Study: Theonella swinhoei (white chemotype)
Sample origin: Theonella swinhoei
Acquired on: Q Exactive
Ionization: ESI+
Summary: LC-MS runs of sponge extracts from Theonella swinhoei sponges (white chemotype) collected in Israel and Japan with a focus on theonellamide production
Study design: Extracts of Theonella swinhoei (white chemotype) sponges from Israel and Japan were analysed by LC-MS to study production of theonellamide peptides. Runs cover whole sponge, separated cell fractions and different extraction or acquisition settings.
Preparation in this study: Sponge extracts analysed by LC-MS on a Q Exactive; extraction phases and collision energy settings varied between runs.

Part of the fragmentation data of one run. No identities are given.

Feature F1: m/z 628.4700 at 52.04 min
* 133.086: 3
* 149.023: 11
* 157.122: 8
* 175.133: 16
* 184.073: 3
* 223.063: 2
* 227.200: 100
* 228.204: 16
* 233.175: 7
* 264.268: 2
* 278.284: 3
* 283.264: 3
* 285.009: 5
* 299.062: 4
* 355.070: 5
* 356.070: 2
* 359.029: 3

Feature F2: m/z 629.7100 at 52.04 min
* 133.086: 4
* 149.023: 8
* 157.122: 9
* 159.138: 3
* 175.133: 22
* 184.074: 3
* 225.042: 2
* 227.200: 100
* 228.204: 18
* 233.175: 9
* 255.231: 5
* 264.269: 3
* 278.283: 3
* 285.010: 3
* 299.061: 2
* 355.068: 2

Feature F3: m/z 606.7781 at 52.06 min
* 133.086: 3
* 149.024: 2
* 157.122: 6
* 175.133: 15
* 184.073: 2
* 227.200: 97
* 228.204: 32
* 229.207: 4
* 233.175: 6
* 255.232: 100
* 256.235: 39
* 257.238: 5
* 475.317: 3
* 579.260: 3

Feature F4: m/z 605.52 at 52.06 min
* 157.122: 3
* 175.133: 6
* 227.200: 91
* 228.204: 16
* 255.232: 100
* 256.235: 20
* 257.237: 2
* 474.313: 8
* 475.316: 3
* 530.375: 2

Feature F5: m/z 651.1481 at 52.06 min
* 149.023: 15
* 157.122: 43
* 159.138: 10
* 169.026: 7
* 171.138: 13
* 175.133: 100
* 176.136: 10
* 177.112: 9
* 184.073: 16
* 223.063: 15
* 225.043: 9
* 227.200: 30
* 228.203: 6
* 233.175: 43
* 243.087: 7
* 251.185: 7
* 255.232: 12
* 264.268: 8
* 282.279: 7
* 283.262: 8
* 291.217: 8
* 299.061: 7
* 307.263: 8
* 309.226: 8
* 309.279: 7
* 312.327: 8
* 340.357: 52
* 341.360: 13

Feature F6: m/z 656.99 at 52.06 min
* 138.022: 7
* 156.032: 37
* 157.122: 18
* 173.132: 7
* 175.133: 49
* 195.084: 25
* 227.200: 94
* 228.204: 15
* 233.174: 17
* 278.284: 38
* 279.288: 7
* 290.284: 65
* 291.288: 12
* 292.300: 8
* 358.194: 11
* 376.252: 25
* 389.160: 53
* 390.167: 61
* 391.169: 15
* 406.127: 7
* 416.146: 15
* 418.198: 9
* 430.217: 19
* 431.222: 7
* 462.189: 100
* 463.192: 33
* 464.189: 13
* 497.384: 6

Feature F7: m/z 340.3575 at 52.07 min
* 55.055: 1
* 57.071: 6
* 69.071: 3
* 71.086: 4
* 74.061: 3
* 81.070: 1
* 83.086: 3
* 86.061: 1
* 88.076: 13
* 89.080: 1
* 93.071: 1
* 95.086: 1
* 97.065: 1
* 97.102: 2
* 100.076: 1
* 102.092: 9
* 107.086: 1
* 109.101: 1
* 111.081: 1
* 116.107: 2
* 121.101: 1
* 130.123: 1
* 144.138: 1
* 158.154: 1
* 228.231: 1
* 340.357: 100

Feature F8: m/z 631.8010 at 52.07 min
* 133.086: 16
* 149.023: 25
* 157.122: 42
* 158.125: 4
* 159.138: 8
* 173.117: 5
* 175.133: 100
* 176.136: 10
* 177.112: 4
* 184.073: 7
* 199.169: 4
* 227.200: 46
* 228.204: 22
* 229.206: 4
* 233.175: 38
* 234.178: 5
* 251.185: 5
* 255.232: 21
* 264.268: 8
* 283.263: 5
* 291.214: 7
* 307.261: 6
* 309.227: 5
* 340.356: 6
* 367.268: 5
* 478.329: 4
* 505.332: 5
* 522.523: 10

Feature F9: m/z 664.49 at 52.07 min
* 149.023: 5
* 151.148: 4
* 157.122: 9
* 175.133: 25
* 176.136: 3
* 184.073: 31
* 207.211: 4
* 225.221: 3
* 227.200: 10
* 233.174: 11
* 264.268: 19
* 265.272: 4
* 268.263: 8
* 278.284: 33
* 279.288: 8
* 280.299: 5
* 292.299: 43
* 293.303: 14
* 299.258: 8
* 300.261: 3
* 307.262: 3
* 340.357: 12
* 341.360: 4
* 378.267: 3
* 523.472: 100
* 524.475: 41
* 525.478: 7
* 566.550: 3

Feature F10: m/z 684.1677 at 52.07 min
* 144.102: 14
* 149.023: 48
* 157.122: 41
* 175.133: 100
* 225.043: 20
* 227.200: 28
* 233.175: 39
* 236.149: 84
* 237.152: 17
* 255.232: 17
* 285.009: 41
* 290.284: 36
* 299.062: 33
* 340.357: 18
* 341.360: 20
* 355.069: 38
* 359.028: 49
* 360.029: 14
* 440.337: 39
* 441.340: 15
* 442.352: 41
* 443.356: 17
* 458.347: 96
* 459.350: 36
* 460.362: 92
* 461.365: 32
* 604.527: 35
* 682.559: 74

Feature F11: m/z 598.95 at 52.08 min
* 173.117: 5
* 175.133: 100
* 176.136: 9
* 184.073: 9
* 215.164: 5
* 227.200: 50
* 228.204: 10
* 233.175: 45
* 234.177: 6
* 251.185: 6
* 255.232: 37
* 256.236: 8
* 291.216: 8
* 299.063: 6
* 307.262: 5
* 309.226: 7
* 309.277: 8
* 313.273: 5
* 340.358: 7
* 367.268: 6
* 413.266: 7
* 447.293: 7
* 464.312: 5
* 478.328: 11
* 481.332: 8
* 505.335: 6
* 541.380: 5
* 563.377: 5

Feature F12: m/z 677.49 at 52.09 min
* 233.175: 5
* 264.268: 4
* 266.284: 5
* 278.284: 39
* 279.287: 10
* 290.284: 13
* 291.287: 9
* 292.299: 17
* 296.297: 2
* 340.357: 100
* 376.251: 5
* 523.471: 3
* 535.471: 3
* 536.477: 2
* 537.488: 9
* 538.492: 3

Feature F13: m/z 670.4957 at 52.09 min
* 149.023: 27
* 157.122: 11
* 175.133: 28
* 184.074: 3
* 223.063: 6
* 225.042: 5
* 227.200: 100
* 233.175: 14
* 236.149: 18
* 283.263: 4
* 285.009: 6
* 290.284: 5
* 299.062: 5
* 307.263: 4
* 340.357: 47
* 341.361: 11
* 355.070: 5
* 359.028: 4
* 360.027: 4
* 361.027: 4
* 428.336: 11
* 429.342: 3
* 442.353: 8
* 443.354: 3
* 446.347: 30
* 447.351: 9
* 460.363: 16
* 461.367: 6

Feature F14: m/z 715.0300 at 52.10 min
* 149.023: 12
* 157.122: 22
* 159.138: 4
* 162.112: 16
* 163.116: 4
* 175.133: 51
* 176.136: 6
* 184.073: 29
* 191.143: 4
* 223.063: 5
* 227.201: 100
* 228.204: 5
* 233.175: 26
* 278.284: 9
* 279.287: 7
* 283.263: 4
* 291.217: 5
* 307.263: 9
* 340.357: 12
* 363.172: 5
* 367.269: 5
* 478.330: 5
* 508.508: 7
* 616.528: 10
* 617.531: 6
* 694.617: 25
* 695.621: 12
* 712.625: 7

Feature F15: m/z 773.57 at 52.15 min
* 175.133: 100
* 176.136: 8
* 184.073: 92
* 185.077: 8
* 225.043: 13
* 227.200: 31
* 233.174: 40
* 255.232: 11
* 285.009: 14
* 299.062: 23
* 301.141: 13
* 307.262: 34
* 328.285: 8
* 340.357: 37
* 341.361: 10
* 355.068: 15
* 359.028: 13
* 383.203: 12
* 413.266: 62
* 414.271: 21
* 436.213: 10
* 464.314: 10
* 478.329: 23
* 587.443: 8
* 597.434: 11
* 615.446: 8
* 616.440: 10
* 756.545: 8

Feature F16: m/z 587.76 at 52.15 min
* 157.122: 3
* 175.133: 6
* 227.200: 95
* 228.204: 19
* 255.232: 100
* 256.235: 18
* 418.250: 5
* 474.313: 13
* 475.317: 6

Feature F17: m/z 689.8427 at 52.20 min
* 149.023: 13
* 157.122: 7
* 175.133: 18
* 184.073: 7
* 227.200: 7
* 233.174: 8
* 255.232: 3
* 264.269: 3
* 269.247: 2
* 278.284: 88
* 279.288: 13
* 290.284: 100
* 291.287: 15
* 292.299: 6
* 304.299: 10
* 307.262: 2
* 340.358: 4
* 376.252: 3
* 388.251: 4
* 523.472: 3
* 537.488: 3
* 547.471: 2
* 549.488: 4
* 558.524: 6
* 559.527: 3

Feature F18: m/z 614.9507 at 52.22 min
* 175.133: 70
* 176.136: 9
* 184.073: 9
* 227.200: 100
* 228.204: 22
* 233.174: 31
* 234.178: 5
* 251.184: 5
* 283.263: 4
* 291.214: 7
* 299.061: 7
* 300.061: 4
* 307.263: 6
* 309.227: 4
* 311.293: 5
* 313.274: 5
* 340.357: 6
* 357.068: 6
* 362.139: 4
* 367.269: 4
* 413.266: 6
* 478.328: 13
* 479.332: 4
* 485.316: 6
* 541.383: 6
* 554.528: 6
* 563.379: 4
* 572.539: 11

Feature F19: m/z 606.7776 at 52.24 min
* 133.085: 3
* 157.122: 6
* 175.133: 13
* 184.073: 3
* 227.200: 88
* 228.204: 21
* 229.207: 2
* 233.175: 5
* 255.232: 100
* 256.235: 25
* 257.237: 3

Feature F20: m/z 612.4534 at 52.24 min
* 133.086: 7
* 149.023: 8
* 157.122: 18
* 159.138: 4
* 167.056: 3
* 175.133: 44
* 176.136: 3
* 184.073: 6
* 225.042: 3
* 227.200: 100
* 228.204: 12
* 233.174: 18
* 239.094: 5
* 283.262: 3
* 285.009: 12
* 286.010: 5
* 287.006: 3
* 291.216: 3
* 299.062: 13
* 300.062: 4
* 311.294: 3
* 313.274: 3
* 340.358: 4
* 355.069: 11
* 356.071: 4
* 357.068: 6
* 478.327: 5
* 610.475: 14

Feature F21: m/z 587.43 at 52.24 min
* 130.160: 2
* 133.086: 2
* 157.122: 5
* 175.133: 10
* 227.200: 100
* 228.204: 23
* 233.175: 3
* 255.232: 100
* 256.235: 17
* 418.250: 5
* 419.253: 3
* 474.313: 15
* 475.317: 5
* 478.328: 5
* 530.377: 3

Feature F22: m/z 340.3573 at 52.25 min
* 57.071: 5
* 69.071: 2
* 71.086: 4
* 74.061: 3
* 81.070: 1
* 83.086: 3
* 86.060: 1
* 88.076: 13
* 92.044: 1
* 95.086: 1
* 97.102: 2
* 100.076: 1
* 102.092: 8
* 109.101: 1
* 111.117: 1
* 116.107: 3
* 130.123: 1
* 135.117: 1
* 144.138: 1
* 149.133: 1
* 214.217: 1
* 340.357: 100

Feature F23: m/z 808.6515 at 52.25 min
* 57.034: 2
* 57.071: 4
* 59.050: 11
* 69.070: 2
* 71.086: 3
* 81.070: 3
* 87.045: 2
* 89.060: 3
* 95.086: 3
* 130.159: 2
* 184.073: 2
* 227.200: 47
* 228.204: 7
* 255.232: 100
* 256.235: 17
* 283.263: 45
* 284.266: 9

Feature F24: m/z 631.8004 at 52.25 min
* 133.086: 15
* 149.023: 21
* 156.032: 4
* 157.122: 43
* 159.138: 12
* 171.138: 11
* 175.133: 100
* 176.136: 13
* 184.074: 10
* 199.169: 8
* 215.164: 3
* 227.200: 41
* 228.204: 20
* 233.174: 35
* 247.206: 3
* 251.185: 7
* 255.232: 12
* 264.065: 3
* 264.268: 9
* 291.216: 4
* 307.262: 4
* 309.226: 6
* 309.278: 3
* 311.294: 17
* 312.297: 3
* 367.270: 4
* 478.328: 7
* 522.522: 4

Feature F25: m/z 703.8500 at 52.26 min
* 149.023: 6
* 157.122: 6
* 175.133: 15
* 184.073: 100
* 223.064: 4
* 225.042: 4
* 227.200: 10
* 228.204: 3
* 233.175: 6
* 278.284: 3
* 283.262: 4
* 285.009: 11
* 286.009: 5
* 287.007: 5
* 290.284: 9
* 299.061: 11
* 300.062: 6
* 301.059: 5
* 307.263: 5
* 313.273: 3
* 355.070: 9
* 356.070: 8
* 357.068: 8
* 359.028: 8
* 360.028: 6
* 361.026: 6
* 561.488: 11
* 562.491: 5

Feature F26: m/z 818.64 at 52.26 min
* 184.073: 3
* 225.043: 3
* 227.200: 100
* 228.204: 18
* 229.206: 2
* 239.095: 2
* 285.009: 10
* 286.010: 3
* 299.061: 13
* 300.062: 4
* 309.278: 89
* 310.282: 22
* 311.284: 3
* 344.975: 2
* 355.069: 9
* 356.070: 3
* 359.028: 11
* 360.029: 4
* 361.026: 2

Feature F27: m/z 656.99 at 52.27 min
* 184.073: 6
* 195.083: 8
* 223.063: 5
* 227.200: 100
* 228.204: 17
* 233.175: 35
* 234.178: 5
* 251.185: 5
* 255.232: 5
* 264.268: 6
* 278.284: 45
* 279.288: 9
* 290.284: 51
* 291.217: 8
* 291.287: 10
* 292.299: 10
* 307.262: 8
* 309.227: 5
* 376.251: 18
* 389.160: 24
* 390.167: 25
* 391.164: 5
* 416.147: 6
* 418.201: 5
* 430.217: 10
* 462.189: 62
* 463.193: 19
* 464.189: 8

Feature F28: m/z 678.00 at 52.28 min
* 149.023: 5
* 151.148: 6
* 156.032: 5
* 157.122: 11
* 173.133: 5
* 175.133: 24
* 184.074: 6
* 227.200: 5
* 233.174: 9
* 264.268: 14
* 266.284: 12
* 278.284: 89
* 279.287: 28
* 282.280: 5
* 290.284: 22
* 291.287: 16
* 292.299: 60
* 293.303: 10
* 296.295: 7
* 299.257: 4
* 340.357: 100
* 341.361: 5
* 376.251: 7
* 511.264: 5
* 523.473: 9
* 537.487: 91
* 538.491: 41
* 539.497: 4

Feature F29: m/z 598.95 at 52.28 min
* 133.086: 16
* 149.023: 28
* 157.122: 51
* 159.138: 8
* 175.133: 100
* 176.136: 10
* 184.073: 11
* 215.164: 6
* 227.200: 40
* 228.203: 6
* 233.175: 40
* 234.178: 6
* 251.184: 7
* 255.232: 41
* 256.236: 8
* 291.216: 7
* 299.060: 7
* 307.262: 6
* 309.227: 6
* 309.278: 11
* 413.267: 7
* 447.292: 6
* 471.305: 14
* 478.330: 12
* 481.334: 6
* 505.334: 6
* 527.364: 6
* 563.375: 8

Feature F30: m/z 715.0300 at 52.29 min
* 149.023: 17
* 157.122: 19
* 162.113: 9
* 175.133: 48
* 184.073: 39
* 193.068: 15
* 195.084: 15
* 227.200: 100
* 233.175: 22
* 271.115: 11
* 300.117: 8
* 307.262: 10
* 309.278: 8
* 328.185: 7
* 343.172: 14
* 357.188: 49
* 358.192: 14
* 465.191: 13
* 493.186: 17
* 494.193: 19
* 495.200: 16
* 520.301: 10
* 522.258: 9
* 551.263: 7
* 616.527: 10
* 694.617: 18
* 695.618: 8
* 712.615: 8

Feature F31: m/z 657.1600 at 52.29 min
* 138.022: 5
* 149.023: 7
* 156.032: 25
* 157.122: 26
* 159.138: 5
* 173.133: 8
* 175.133: 69
* 176.136: 7
* 184.073: 7
* 195.084: 9
* 227.200: 100
* 228.204: 15
* 233.174: 30
* 278.284: 44
* 279.287: 8
* 290.284: 53
* 291.216: 5
* 291.287: 14
* 292.299: 12
* 307.263: 10
* 376.251: 13
* 389.160: 27
* 390.167: 27
* 391.166: 6
* 416.146: 5
* 430.216: 6
* 462.189: 42
* 463.193: 10

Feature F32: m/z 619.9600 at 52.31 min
* 133.086: 16
* 135.117: 6
* 149.023: 21
* 157.122: 50
* 159.138: 10
* 165.091: 3
* 174.072: 7
* 175.133: 100
* 176.136: 10
* 184.073: 33
* 227.200: 23
* 233.174: 40
* 234.179: 3
* 239.106: 4
* 251.184: 6
* 255.231: 4
* 282.279: 6
* 283.263: 4
* 291.215: 12
* 309.226: 6
* 340.357: 48
* 367.268: 7
* 389.250: 6
* 447.293: 7
* 478.328: 14
* 495.833: 6
* 505.331: 6
* 574.551: 6

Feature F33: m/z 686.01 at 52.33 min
* 149.023: 74
* 157.122: 33
* 175.133: 73
* 184.073: 10
* 223.063: 10
* 225.042: 16
* 227.200: 38
* 233.174: 28
* 236.149: 66
* 255.232: 19
* 278.284: 12
* 285.010: 24
* 290.284: 39
* 299.061: 27
* 307.263: 19
* 355.069: 31
* 356.069: 12
* 359.027: 28
* 360.028: 12
* 442.353: 42
* 443.358: 15
* 446.346: 24
* 456.367: 13
* 460.363: 100
* 461.366: 39
* 462.369: 10
* 474.378: 23
* 547.472: 18

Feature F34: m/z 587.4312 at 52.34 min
* 130.159: 13
* 133.086: 5
* 157.123: 11
* 175.133: 26
* 176.136: 2
* 184.073: 4
* 199.169: 6
* 227.200: 100
* 228.204: 30
* 233.175: 8
* 255.232: 74
* 256.236: 14
* 283.262: 6
* 304.096: 2
* 328.180: 2
* 380.271: 5
* 413.265: 4
* 418.250: 10
* 419.254: 2
* 459.304: 2
* 464.314: 4
* 474.313: 30
* 474.379: 2
* 475.317: 11
* 478.327: 10
* 530.377: 11
* 531.376: 4
* 587.440: 5

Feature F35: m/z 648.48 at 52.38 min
* 184.074: 45
* 227.200: 51
* 228.204: 5
* 233.175: 62
* 234.178: 9
* 251.185: 11
* 255.232: 40
* 264.268: 19
* 278.284: 32
* 279.286: 4
* 283.262: 8
* 291.216: 13
* 307.263: 13
* 309.226: 10
* 311.294: 100
* 312.297: 19
* 340.357: 21
* 362.140: 5
* 367.269: 9
* 376.251: 5
* 420.181: 4
* 478.328: 12
* 519.267: 4
* 550.554: 14
* 551.567: 4
* 575.329: 10
* 576.333: 4
* 646.596: 5

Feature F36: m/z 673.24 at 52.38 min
* 149.023: 18
* 156.032: 3
* 157.122: 4
* 175.133: 11
* 199.169: 2
* 227.200: 51
* 228.204: 8
* 233.175: 4
* 236.149: 7
* 264.268: 3
* 278.284: 91
* 279.288: 12
* 290.284: 100
* 291.287: 17
* 292.299: 4
* 304.299: 6
* 340.356: 2
* 376.251: 4
* 388.251: 4
* 428.336: 3
* 446.347: 8
* 447.350: 6
* 460.362: 4
* 461.365: 3
* 670.560: 5
* 671.565: 6

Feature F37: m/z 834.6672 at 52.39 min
* 59.050: 4
* 69.071: 3
* 71.086: 2
* 81.071: 3
* 83.086: 4
* 89.060: 3
* 95.086: 5
* 97.102: 2
* 109.102: 2
* 149.023: 7
* 227.200: 100
* 228.204: 14
* 309.278: 68
* 310.282: 14
* 311.289: 2

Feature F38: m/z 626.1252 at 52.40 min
* 133.086: 3
* 149.023: 14
* 157.122: 10
* 167.034: 2
* 175.133: 23
* 176.136: 2
* 184.073: 4
* 223.063: 4
* 225.043: 3
* 227.200: 100
* 233.175: 10
* 255.231: 4
* 283.264: 4
* 285.010: 8
* 291.216: 3
* 299.061: 6
* 307.263: 2
* 309.227: 2
* 355.069: 8
* 356.070: 3
* 359.028: 5
* 478.328: 2

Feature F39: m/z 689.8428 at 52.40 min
* 149.023: 12
* 157.122: 9
* 175.133: 22
* 176.136: 2
* 184.073: 8
* 227.200: 6
* 233.174: 10
* 255.232: 3
* 264.269: 2
* 278.284: 93
* 279.287: 14
* 290.284: 100
* 291.218: 3
* 291.287: 17
* 292.299: 8
* 304.299: 8
* 307.262: 3
* 376.251: 3
* 388.251: 4
* 523.473: 3
* 537.488: 7
* 547.472: 6
* 548.474: 3
* 549.486: 5
* 550.492: 2
* 551.504: 3
* 558.524: 7
* 559.526: 3

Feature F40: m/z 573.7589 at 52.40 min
* 123.117: 6
* 133.086: 16
* 149.023: 15
* 157.122: 46
* 159.138: 10
* 175.133: 100
* 176.136: 9
* 184.073: 7
* 227.200: 20
* 228.204: 6
* 233.174: 32
* 255.231: 10
* 264.269: 14
* 278.284: 6
* 282.279: 24
* 283.284: 8
* 291.216: 6
* 300.290: 9
* 309.227: 6
* 309.279: 6
* 311.294: 22
* 312.298: 25
* 313.301: 6
* 413.266: 10
* 426.797: 7
* 464.313: 13
* 478.329: 16
* 554.515: 7

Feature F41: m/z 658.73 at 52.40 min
* 149.023: 11
* 156.032: 24
* 157.122: 38
* 159.138: 9
* 173.133: 18
* 175.133: 92
* 176.136: 10
* 184.073: 8
* 227.200: 76
* 228.204: 24
* 233.175: 41
* 234.179: 8
* 257.226: 8
* 264.269: 12
* 278.284: 100
* 279.288: 13
* 290.284: 59
* 291.218: 7
* 291.287: 17
* 292.300: 24
* 307.263: 18
* 357.243: 9
* 367.269: 8
* 376.252: 17
* 390.164: 8
* 447.290: 7
* 462.188: 8
* 530.530: 7

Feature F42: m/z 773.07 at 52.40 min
* 167.034: 7
* 173.060: 5
* 173.117: 5
* 175.133: 77
* 176.136: 8
* 184.073: 100
* 185.077: 6
* 195.003: 9
* 225.043: 8
* 227.200: 12
* 233.175: 34
* 234.178: 5
* 255.231: 6
* 283.263: 6
* 291.216: 8
* 299.062: 9
* 301.141: 11
* 307.263: 23
* 308.266: 5
* 309.226: 5
* 329.177: 5
* 383.203: 8
* 413.266: 38
* 414.270: 15
* 436.212: 5
* 464.312: 6
* 478.329: 17
* 756.546: 5

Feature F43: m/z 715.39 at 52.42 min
* 149.023: 14
* 149.096: 8
* 157.122: 18
* 175.133: 43
* 184.073: 19
* 193.068: 25
* 195.084: 24
* 227.200: 100
* 228.204: 12
* 233.174: 20
* 271.115: 20
* 300.117: 10
* 301.125: 9
* 328.185: 12
* 343.171: 25
* 355.172: 12
* 357.188: 84
* 358.192: 26
* 465.190: 14
* 466.195: 10
* 493.187: 23
* 494.192: 31
* 495.199: 23
* 496.199: 9
* 517.276: 9
* 520.300: 13
* 522.259: 16
* 551.264: 10

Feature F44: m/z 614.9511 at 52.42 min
* 175.133: 70
* 176.136: 7
* 177.112: 5
* 184.073: 9
* 199.169: 28
* 200.173: 5
* 227.200: 100
* 228.204: 19
* 233.174: 32
* 234.178: 5
* 264.065: 4
* 291.215: 7
* 299.063: 6
* 300.062: 5
* 307.263: 26
* 308.266: 6
* 309.278: 33
* 310.282: 10
* 311.293: 7
* 313.272: 6
* 327.287: 5
* 357.067: 6
* 362.140: 5
* 464.313: 4
* 478.329: 7
* 554.530: 5
* 572.540: 10
* 580.530: 6

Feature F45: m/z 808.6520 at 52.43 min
* 57.071: 3
* 59.050: 9
* 71.086: 3
* 89.060: 3
* 95.086: 3
* 117.091: 2
* 130.160: 3
* 227.201: 100
* 228.204: 15
* 255.232: 11
* 283.263: 97
* 284.266: 19

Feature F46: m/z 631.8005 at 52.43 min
* 133.086: 16
* 149.023: 31
* 157.122: 39
* 159.138: 9
* 171.138: 11
* 173.117: 5
* 175.133: 100
* 176.136: 10
* 184.073: 11
* 199.169: 72
* 200.173: 13
* 227.201: 41
* 228.204: 22
* 229.207: 5
* 233.175: 38
* 234.178: 7
* 255.232: 10
* 264.065: 6
* 281.247: 5
* 291.215: 8
* 309.279: 80
* 310.282: 21
* 311.294: 19
* 312.296: 6
* 367.267: 5
* 413.267: 5
* 447.292: 5
* 519.267: 6

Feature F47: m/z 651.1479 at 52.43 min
* 135.117: 5
* 149.024: 10
* 157.122: 44
* 159.138: 11
* 169.026: 6
* 171.138: 18
* 175.133: 100
* 176.136: 9
* 184.073: 24
* 223.063: 11
* 225.043: 11
* 227.200: 19
* 233.175: 42
* 238.252: 6
* 251.185: 5
* 255.232: 6
* 264.268: 9
* 283.262: 5
* 290.283: 7
* 291.216: 8
* 299.061: 6
* 307.263: 7
* 309.227: 6
* 309.278: 9
* 311.294: 10
* 312.297: 6
* 340.358: 6
* 367.269: 6

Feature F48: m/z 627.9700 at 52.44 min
* 133.086: 3
* 149.023: 12
* 157.122: 9
* 175.133: 20
* 184.073: 2
* 199.169: 5
* 223.063: 2
* 225.043: 3
* 227.200: 100
* 228.204: 15
* 233.174: 6
* 283.263: 3
* 285.009: 5
* 286.010: 2
* 299.061: 5
* 309.279: 6
* 355.071: 6
* 356.070: 2
* 359.028: 3
* 499.331: 3

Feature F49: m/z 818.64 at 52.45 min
* 184.074: 2
* 223.063: 2
* 225.043: 3
* 227.200: 100
* 228.204: 17
* 285.009: 12
* 286.009: 3
* 299.061: 15
* 300.062: 4
* 309.279: 88
* 310.282: 24
* 311.285: 3
* 344.975: 2
* 355.070: 13
* 356.070: 5
* 357.068: 2
* 359.028: 14
* 360.028: 5
* 361.026: 2

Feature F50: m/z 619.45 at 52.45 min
* 173.059: 3
* 173.117: 4
* 174.072: 3
* 175.133: 100
* 176.136: 8
* 184.073: 28
* 227.201: 18
* 231.159: 4
* 233.175: 52
* 234.177: 8
* 251.185: 7
* 291.215: 14
* 304.098: 3
* 307.262: 9
* 309.227: 4
* 340.355: 10
* 353.314: 3
* 362.139: 3
* 367.268: 10
* 425.310: 3
* 477.820: 3
* 505.331: 4
* 554.525: 3
* 563.376: 3
* 572.541: 4
* 574.554: 4
* 575.559: 3
* 617.598: 4

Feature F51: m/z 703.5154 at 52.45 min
* 149.023: 16
* 157.122: 14
* 175.133: 34
* 184.073: 100
* 223.063: 7
* 227.200: 36
* 228.204: 15
* 233.175: 14
* 278.284: 10
* 285.009: 20
* 286.010: 11
* 287.007: 10
* 290.284: 21
* 292.300: 8
* 299.061: 23
* 300.062: 11
* 301.059: 11
* 304.299: 13
* 307.263: 16
* 308.266: 9
* 355.070: 16
* 356.070: 14
* 357.068: 13
* 359.028: 15
* 360.028: 10
* 361.026: 10
* 561.488: 24
* 562.491: 13
